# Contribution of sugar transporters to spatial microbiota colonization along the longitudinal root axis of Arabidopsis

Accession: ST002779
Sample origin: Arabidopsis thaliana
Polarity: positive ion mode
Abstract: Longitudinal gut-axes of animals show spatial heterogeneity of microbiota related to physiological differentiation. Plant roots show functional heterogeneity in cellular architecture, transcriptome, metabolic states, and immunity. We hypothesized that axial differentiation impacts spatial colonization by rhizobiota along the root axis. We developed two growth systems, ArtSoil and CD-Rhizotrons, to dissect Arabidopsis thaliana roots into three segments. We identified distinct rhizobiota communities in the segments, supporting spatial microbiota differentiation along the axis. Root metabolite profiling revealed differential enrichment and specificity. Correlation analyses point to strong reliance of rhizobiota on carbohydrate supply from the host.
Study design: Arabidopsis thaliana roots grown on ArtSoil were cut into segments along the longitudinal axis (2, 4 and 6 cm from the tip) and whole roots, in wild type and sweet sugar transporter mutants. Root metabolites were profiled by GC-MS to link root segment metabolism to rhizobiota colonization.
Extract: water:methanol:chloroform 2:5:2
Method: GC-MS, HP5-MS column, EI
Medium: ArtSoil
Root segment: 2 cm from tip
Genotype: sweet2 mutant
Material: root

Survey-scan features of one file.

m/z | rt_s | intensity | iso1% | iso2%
264.9 | 907 | 1.7e3 | 25 | -
460.9 | 907 | 1.5e3 | - | -
429.1 | 908 | 6.5e3 | - | -
326.9 | 908 | 1.9e3 | - | -
295.0 | 908 | 1.7e3 | - | -
341.0 | 908 | 7.0e3 | 27 | 19
503.1 | 908 | 6.7e3 | 41 | -
355.1 | 908 | 6.6e3 | 37 | 27
415.0 | 908 | 3.1e3 | - | -
430.1 | 908 | 3.1e3 | - | -
505.1 | 908 | 2.6e3 | 34 | 17
156.0 | 908 | 2.3e3 | - | -
431.0 | 908 | 1.9e3 | 46 | -
266.9 | 908 | 1.8e3 | - | -
324.9 | 908 | 1.5e3 | 34 | -
416.0 | 908 | 1.5e3 | - | -
400.9 | 908 | 1.1e3 | 41 | -
417.0 | 908 | 1.0e3 | - | -
398.9 | 908 | 9.7e2 | - | -
361.1 | 910 | 1.9e3 | 31 | 20
217.1 | 910 | 5.6e3 | 25 | 19
331.1 | 915 | 1.5e3 | - | -
156.0 | 915 | 1.4e3 | - | -
246.0 | 917 | 1.2e3 | - | -
333.1 | 919 | 1.6e3 | - | -
292.1 | 919 | 1.3e3 | - | -
319.1 | 919 | 1.7e3 | 36 | 19
221.0 | 920 | 1.7e3 | - | -
157.0 | 920 | 1.2e3 | - | -
219.0 | 920 | 1.8e3 | 27 | -
361.1 | 920 | 1.5e3 | - | -
190.0 | 920 | 1.1e3 | - | -
169.0 | 920 | 1.1e3 | - | -
218.1 | 920 | 3.5e3 | - | -
129.0 | 920 | 3.3e3 | - | -
189.0 | 920 | 3.0e3 | - | -
305.1 | 920 | 1.5e3 | - | -
243.0 | 920 | 1.2e3 | - | -
231.0 | 920 | 1.1e3 | - | -
143.0 | 920 | 1.3e3 | - | -
203.0 | 920 | 1.1e3 | - | -
67.0 | 923 | 1.4e3 | - | -
291.0 | 923 | 1.3e3 | - | -
146.0 | 924 | 1.4e3 | - | -
293.2 | 926 | 6.1e3 | 33 | 12
201.1 | 928 | 1.9e3 | - | -
135.0 | 930 | 2.1e3 | - | -
197.0 | 930 | 1.4e3 | 21 | -
116.0 | 932 | 4.6e3 | - | -
161.0 | 932 | 2.1e3 | - | -
286.2 | 932 | 3.0e3 | 27 | -
220.0 | 933 | 1.1e3 | - | -
103.0 | 933 | 7.7e3 | 15 | -
277.1 | 933 | 3.5e3 | 31 | 21
189.0 | 933 | 4.8e3 | - | -
204.1 | 933 | 3.8e3 | - | -
157.0 | 933 | 2.7e3 | - | -
229.1 | 933 | 2.2e3 | - | -
143.0 | 933 | 2.2e3 | - | -
435.2 | 933 | 2.1e3 | - | -
190.0 | 933 | 1.5e3 | - | -
345.0 | 933 | 1.2e3 | - | -
333.1 | 933 | 7.8e3 | 35 | 18
129.0 | 933 | 3.9e3 | - | -
307.1 | 933 | 3.6e3 | 31 | 21
359.1 | 933 | 3.0e3 | 25 | -
433.2 | 933 | 2.7e3 | 37 | -
331.1 | 933 | 2.2e3 | - | -
291.1 | 933 | 1.6e3 | - | -
245.0 | 933 | 1.3e3 | 29 | -
332.0 | 933 | 1.1e3 | - | -
295.1 | 935 | 4.7e3 | 34 | 26
369.1 | 935 | 2.0e3 | - | -
355.0 | 935 | 1.8e3 | 23 | 28
282.0 | 935 | 1.7e3 | - | -
205.1 | 938 | 1.2e3 | - | -
96.0 | 938 | 6.3e3 | - | -
106.0 | 938 | 2.1e3 | - | -
110.0 | 938 | 2.0e3 | - | -
181.0 | 938 | 1.5e3 | - | -
219.1 | 938 | 1.2e3 | - | -
85.1 | 938 | 8.9e3 | - | -
99.0 | 938 | 8.8e3 | - | -
70.1 | 938 | 8.1e3 | - | -
112.1 | 938 | 7.6e3 | - | -
188.1 | 938 | 6.8e3 | - | -
215.1 | 938 | 6.3e3 | - | -
135.0 | 938 | 6.1e3 | 17 | 23
173.1 | 938 | 6.1e3 | - | -
213.1 | 938 | 5.9e3 | 23 | -
93.0 | 938 | 5.5e3 | - | -
101.0 | 938 | 5.5e3 | - | -
199.1 | 938 | 5.5e3 | 25 | -
283.2 | 938 | 5.0e3 | 27 | -
195.1 | 938 | 4.9e3 | - | -
82.1 | 938 | 4.7e3 | - | -
327.2 | 938 | 4.5e3 | - | -
87.0 | 938 | 4.3e3 | - | -
68.1 | 938 | 4.0e3 | - | -
174.1 | 938 | 3.9e3 | - | -
